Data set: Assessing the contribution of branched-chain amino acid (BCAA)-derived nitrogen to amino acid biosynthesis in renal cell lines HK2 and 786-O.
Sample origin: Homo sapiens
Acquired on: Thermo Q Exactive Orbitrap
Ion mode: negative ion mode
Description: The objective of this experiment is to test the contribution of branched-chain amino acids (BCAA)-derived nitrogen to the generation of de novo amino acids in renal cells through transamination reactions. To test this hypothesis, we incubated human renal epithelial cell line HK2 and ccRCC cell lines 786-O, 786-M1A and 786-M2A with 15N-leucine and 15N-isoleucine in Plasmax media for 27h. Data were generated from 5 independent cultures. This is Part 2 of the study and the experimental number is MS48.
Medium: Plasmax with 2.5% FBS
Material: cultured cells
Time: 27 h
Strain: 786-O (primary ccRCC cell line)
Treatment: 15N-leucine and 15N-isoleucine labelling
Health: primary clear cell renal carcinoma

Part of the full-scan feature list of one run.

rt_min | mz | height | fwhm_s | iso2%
8.38 | 96.977 | 2.7e5 | 107 | -
8.38 | 162.959 | 2.6e5 | 72 | -
8.38 | 294.903 | 1.6e5 | 65 | -
8.38 | 132.923 | 8.7e4 | 114 | -
8.38 | 206.046 | 7.2e4 | 80 | -
8.40 | 214.832 | 5.3e5 | 152 | -
8.40 | 95.980 | 3.8e5 | 13 | -
8.40 | 313.930 | 2.5e5 | 75 | -
8.40 | 80.917 | 1.8e5 | 61 | -
8.40 | 233.923 | 1.6e5 | 66 | -
8.40 | 330.860 | 7.5e4 | 63 | -
8.40 | 142.050 | 5.7e4 | 13 | -
8.42 | 138.019 | 6.4e5 | 17 | -
8.42 | 90.971 | 3.5e5 | 21 | -
8.42 | 219.186 | 8.5e4 | 34 | -
8.42 | 122.032 | 8.1e4 | 108 | -
8.44 | 184.967 | 1.7e5 | 88 | -
8.44 | 275.053 | 1.1e5 | 23 | -
8.47 | 135.970 | 1.5e5 | 165 | -
8.47 | 155.946 | 9.4e4 | 64 | -
8.47 | 166.050 | 9.4e4 | 227 | -
8.49 | 140.919 | 8.9e4 | 80 | -
8.49 | 265.147 | 7.0e4 | 91 | -
8.51 | 222.914 | 7.1e4 | 64 | -
8.53 | 334.895 | 1.9e5 | 61 | -
8.53 | 166.022 | 1.1e5 | 32 | -
8.55 | 219.185 | 9.3e4 | 9 | -
8.55 | 302.072 | 7.9e4 | 36 | -
8.57 | 178.814 | 2.6e5 | 130 | -
8.57 | 176.817 | 1.8e5 | 125 | -
8.57 | 188.939 | 1.5e5 | 73 | -
8.57 | 180.812 | 1.3e5 | 87 | -
8.57 | 192.911 | 7.8e4 | 65 | -
8.57 | 324.018 | 6.1e4 | 8 | -
8.57 | 94.983 | 5.8e4 | 30 | -
8.59 | 89.024 | 4.4e5 | 13 | -
8.59 | 310.901 | 1.7e5 | 55 | -
8.59 | 78.919 | 1.6e5 | 58 | -
8.59 | 292.891 | 8.9e4 | 53 | -
8.59 | 94.993 | 7.4e4 | 15 | -
8.59 | 114.901 | 6.8e4 | 73 | -
8.61 | 268.923 | 6.4e4 | 64 | -
8.61 | 314.930 | 5.3e4 | 29 | -
8.63 | 215.676 | 6.9e4 | 14 | -
8.66 | 90.971 | 3.9e5 | 18 | -
8.66 | 258.981 | 3.8e5 | 32 | 99
8.66 | 323.021 | 3.1e5 | 29 | -
8.68 | 117.928 | 9.0e4 | 80 | -
8.70 | 215.012 | 5.1e5 | 33 | -
8.72 | 103.999 | 5.1e5 | 106 | -
8.72 | 126.905 | 3.1e5 | 23 | -
8.72 | 78.919 | 1.4e5 | 28 | -
8.72 | 333.049 | 1.1e5 | 19 | -
8.72 | 285.989 | 1.1e5 | 10 | -
8.72 | 245.996 | 8.9e4 | 11 | -
8.74 | 158.043 | 1.8e5 | 11 | -
8.74 | 167.057 | 1.1e5 | 195 | -
8.74 | 202.032 | 1.1e5 | 11 | -
8.74 | 351.960 | 8.0e4 | 10 | -
8.76 | 358.135 | 9.1e4 | 29 | -
8.76 | 94.993 | 8.3e4 | 25 | -
8.76 | 118.063 | 5.2e4 | 18 | -
8.78 | 84.009 | 4.0e5 | 98 | -
8.78 | 203.028 | 3.5e5 | 11 | -
8.78 | 293.014 | 1.7e5 | 14 | -
8.78 | 219.186 | 8.7e4 | 24 | -
8.78 | 86.024 | 6.1e4 | 106 | -
8.78 | 180.025 | 5.6e4 | 9 | -
8.78 | 179.049 | 5.5e4 | 14 | -
8.80 | 165.040 | 7.2e5 | 42 | -
8.80 | 369.992 | 3.0e5 | 13 | 9
8.80 | 392.993 | 5.9e4 | 6 | -
8.82 | 216.830 | 2.2e5 | 152 | -
8.82 | 294.012 | 1.5e5 | 11 | -
8.82 | 290.087 | 9.7e4 | 20 | -
8.82 | 335.935 | 9.0e4 | 10 | -
8.82 | 127.040 | 5.9e4 | 28 | -
8.84 | 124.002 | 2.8e5 | 5 | -
8.87 | 105.936 | 4.0e5 | 33 | -
8.87 | 308.098 | 3.1e5 | 16 | -
8.87 | 364.091 | 1.3e5 | 13 | -
8.87 | 149.096 | 1.2e5 | 210 | -
8.87 | 119.048 | 6.7e4 | 10 | -
8.87 | 351.982 | 6.6e4 | 15 | -
8.89 | 212.834 | 5.0e5 | 151 | -
8.89 | 297.046 | 2.1e5 | 629 | -
8.89 | 417.187 | 1.5e5 | 50 | -
8.89 | 416.960 | 7.7e4 | 11 | -
8.89 | 124.044 | 5.3e4 | 5 | -
8.91 | 124.013 | 2.7e5 | 22 | -
8.91 | 219.163 | 9.5e4 | 68 | -
8.91 | 127.006 | 8.7e4 | 6 | -
8.91 | 434.025 | 5.8e4 | 8 | -
8.93 | 124.002 | 7.6e5 | 9 | -
8.93 | 105.936 | 4.9e5 | 6 | -
8.93 | 79.957 | 2.5e5 | 8 | -
8.93 | 334.080 | 1.6e5 | 14 | -
8.93 | 124.000 | 1.4e5 | 18 | -
8.93 | 124.016 | 1.2e5 | 21 | -
8.93 | 93.019 | 5.4e4 | 111 | -
8.93 | 523.027 | 5.3e4 | 5 | -
8.95 | 138.019 | 7.3e5 | 38 | -
8.95 | 564.996 | 2.4e5 | 18 | -
8.95 | 79.956 | 1.5e5 | 10 | -
8.95 | 124.014 | 1.4e5 | 21 | -
8.95 | 106.980 | 1.2e5 | 20 | -
8.95 | 214.070 | 8.0e4 | 37 | -
8.97 | 163.999 | 7.1e5 | 22 | -
8.97 | 124.021 | 5.0e5 | 10 | -
8.97 | 418.000 | 3.6e5 | 20 | -
8.97 | 123.994 | 3.3e5 | 5 | -
8.97 | 521.032 | 2.6e5 | 13 | -
8.97 | 310.996 | 2.1e5 | 23 | -
8.97 | 124.121 | 1.8e5 | 15 | -
8.97 | 145.123 | 1.6e5 | 207 | -
8.97 | 335.094 | 1.4e5 | 24 | -
8.97 | 624.064 | 8.1e4 | 9 | -
8.97 | 396.017 | 7.4e4 | 8 | -
8.97 | 166.040 | 5.9e4 | 8 | -
8.99 | 132.867 | 4.4e5 | 43 | -
8.99 | 207.989 | 2.7e5 | 19 | -
8.99 | 543.014 | 2.2e5 | 18 | -
8.99 | 499.050 | 1.5e5 | 14 | -
8.99 | 242.102 | 1.3e5 | 111 | -
8.99 | 215.092 | 1.1e5 | 77 | -
8.99 | 221.149 | 8.7e4 | 199 | -
8.99 | 479.922 | 7.8e4 | 14 | -
8.99 | 184.061 | 6.0e4 | 19 | -
9.01 | 298.971 | 4.3e5 | 21 | -
9.01 | 299.968 | 4.2e5 | 22 | -
9.01 | 79.957 | 2.9e5 | 13 | -
9.01 | 646.046 | 1.2e5 | 13 | 20
9.01 | 668.028 | 1.1e5 | 15 | -
9.01 | 401.945 | 1.1e5 | 13 | -
9.01 | 113.060 | 8.5e4 | 37 | -
9.01 | 120.045 | 8.5e4 | 139 | -
9.01 | 211.133 | 7.4e4 | 163 | -
9.01 | 361.006 | 6.9e4 | 17 | -
9.01 | 155.071 | 6.2e4 | 6 | -
9.01 | 286.977 | 6.1e4 | 16 | -
9.01 | 121.991 | 6.0e4 | 19 | -
9.01 | 330.170 | 5.7e4 | 9 | -
9.01 | 99.008 | 5.4e4 | 8 | -
9.01 | 362.138 | 5.2e4 | 6 | -
9.03 | 125.004 | 3.9e5 | 22 | -
9.03 | 457.992 | 1.2e5 | 22 | -
9.03 | 382.047 | 1.1e5 | 18 | -
9.03 | 215.676 | 5.7e4 | 9 | -
9.03 | 418.190 | 5.5e4 | 18 | -
9.06 | 123.993 | 4.9e5 | 14 | -
9.06 | 102.056 | 3.6e5 | 9 | -
9.06 | 357.938 | 1.7e5 | 21 | -
9.06 | 205.159 | 1.6e5 | 210 | -
9.06 | 123.997 | 1.2e5 | 14 | -
9.06 | 127.006 | 1.1e5 | 14 | -
9.06 | 711.992 | 1.0e5 | 18 | -
9.06 | 207.829 | 9.2e4 | 66 | -
9.06 | 566.991 | 6.5e4 | 8 | -
9.06 | 261.149 | 5.9e4 | 13 | -
9.08 | 124.022 | 2.9e5 | 14 | -
9.08 | 124.018 | 1.2e5 | 13 | -
9.08 | 690.010 | 1.1e5 | 15 | -
9.08 | 249.170 | 1.0e5 | 207 | -
9.08 | 197.975 | 7.3e4 | 17 | -
9.10 | 124.012 | 7.7e5 | 19 | -
9.10 | 94.993 | 9.2e4 | 9 | -
9.10 | 278.980 | 8.4e4 | 18 | -
9.10 | 91.040 | 7.3e4 | 33 | -
9.10 | 367.104 | 5.9e4 | 15 | -
9.12 | 105.936 | 4.9e5 | 9 | -
9.12 | 272.999 | 3.7e5 | 23 | -
9.12 | 453.926 | 1.5e5 | 23 | -
9.12 | 94.982 | 1.3e5 | 11 | -
9.12 | 523.963 | 1.1e5 | 14 | -
9.12 | 229.971 | 8.8e4 | 26 | -
9.12 | 604.988 | 7.9e4 | 18 | -
9.12 | 435.915 | 7.0e4 | 17 | -
9.14 | 129.092 | 5.0e5 | 114 | -
9.14 | 96.969 | 4.8e5 | 44 | -
9.14 | 89.024 | 3.9e5 | 22 | -
9.14 | 124.121 | 1.3e5 | 5 | -
9.14 | 247.981 | 9.8e4 | 31 | -
9.14 | 260.128 | 8.4e4 | 111 | -
9.14 | 301.071 | 7.4e4 | 12 | -
9.14 | 264.160 | 7.1e4 | 28 | -
9.14 | 273.007 | 5.8e4 | 12 | -
9.16 | 436.112 | 2.5e5 | 16 | -
9.16 | 376.967 | 1.9e5 | 27 | -
9.16 | 416.959 | 9.6e4 | 13 | -
9.16 | 222.764 | 6.4e4 | 17 | -
9.16 | 507.148 | 5.6e4 | 9 | -
9.16 | 330.860 | 5.3e4 | 15 | -
9.19 | 313.930 | 2.8e5 | 21 | -
9.19 | 183.015 | 8.0e4 | 21 | -
9.19 | 123.997 | 7.8e4 | 9 | -
9.19 | 482.931 | 5.8e4 | 10 | -
9.19 | 350.859 | 5.7e4 | 12 | -
9.21 | 105.936 | 4.7e5 | 22 | -
9.21 | 251.164 | 1.7e5 | 624 | -
9.21 | 194.081 | 1.0e5 | 200 | -
